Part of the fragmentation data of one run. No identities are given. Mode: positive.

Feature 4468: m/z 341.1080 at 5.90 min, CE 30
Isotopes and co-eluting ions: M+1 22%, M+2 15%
{299.061, 1000}
{281.051, 193}
{295.305, 73}
{81.874, 72}
{201.894, 66}
{59.947, 64}

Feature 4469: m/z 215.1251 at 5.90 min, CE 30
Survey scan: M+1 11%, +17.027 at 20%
{215.125, 1000}
{99.042, 98}
{94.036, 69}
{78.961, 68}
{137.085, 66}
{72.049, 66}
{201.097, 66}
{150.981, 65}
{137.117, 64}

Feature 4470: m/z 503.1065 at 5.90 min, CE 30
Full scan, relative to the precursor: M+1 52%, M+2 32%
{299.061, 1000}
{167.055, 610}
{149.045, 299}
{91.058, 232}
{344.976, 231}
{73.047, 218}
{281.050, 188}
{239.095, 133}
{225.042, 100}
{491.103, 89}
{60.904, 81}
{118.018, 75}
{57.019, 73}

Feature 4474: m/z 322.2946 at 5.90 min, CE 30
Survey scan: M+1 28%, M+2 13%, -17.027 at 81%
{299.061, 1000}
{281.050, 225}
{89.060, 202}
{151.096, 114}
{286.755, 91}
{194.016, 88}
{82.904, 72}

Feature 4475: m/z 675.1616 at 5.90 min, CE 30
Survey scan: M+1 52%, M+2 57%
{78.016, 1000}
{243.134, 923}
{417.728, 902}
{519.589, 887}
{476.526, 836}
{100.042, 791}

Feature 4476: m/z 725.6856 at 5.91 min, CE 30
{381.382, 1000}
{100.112, 735}
{143.046, 567}
{384.328, 441}
{179.834, 375}
{71.926, 368}
{541.840, 366}
{59.923, 354}
{89.060, 342}
{70.097, 314}
{72.950, 311}
{167.835, 306}
{157.966, 302}

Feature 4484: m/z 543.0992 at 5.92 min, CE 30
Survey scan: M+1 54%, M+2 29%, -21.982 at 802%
{211.218, 1000}
{543.099, 395}
{56.896, 124}
{138.930, 109}
{88.917, 108}
{81.010, 106}
{399.767, 104}
{109.977, 97}
{61.960, 96}

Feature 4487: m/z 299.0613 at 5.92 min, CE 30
{299.061, 1000}
{281.051, 149}
{61.994, 104}
{256.972, 81}
{100.056, 79}
{179.231, 74}
{273.724, 72}
{61.946, 70}

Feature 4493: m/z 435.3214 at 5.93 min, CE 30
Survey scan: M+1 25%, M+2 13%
{212.862, 1000}
{212.850, 817}
{89.060, 377}
{180.870, 306}
{232.853, 276}
{146.113, 257}
{84.093, 253}
{75.925, 236}

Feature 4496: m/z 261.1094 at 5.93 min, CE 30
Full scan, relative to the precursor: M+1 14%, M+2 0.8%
{261.109, 1000}
{210.227, 261}
{210.239, 129}
{64.977, 36}
{200.994, 30}
{59.978, 26}
{60.051, 25}

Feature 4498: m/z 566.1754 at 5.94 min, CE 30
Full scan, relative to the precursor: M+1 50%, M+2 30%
{200.925, 1000}
{370.143, 801}
{317.029, 775}
{274.141, 729}

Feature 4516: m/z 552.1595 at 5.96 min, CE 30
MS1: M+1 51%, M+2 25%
{211.079, 1000}
{184.073, 913}
{104.107, 791}
{211.092, 210}
{223.063, 155}
{299.061, 144}
{78.066, 107}
{54.060, 103}
{94.961, 98}
{50.986, 95}
{141.177, 94}
{272.206, 94}

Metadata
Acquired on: Thermo Q Exactive HF-X Orbitrap
Method: reversed phase C30, polarity switching
Run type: pooled QC
Sample: chromatography: Reversed phase; Thermo Accucore C30 (150 x 2.1 mm, 2.6 µm); sample source: Plasma VLDL Fraction; material: Blood (plasma)
Title: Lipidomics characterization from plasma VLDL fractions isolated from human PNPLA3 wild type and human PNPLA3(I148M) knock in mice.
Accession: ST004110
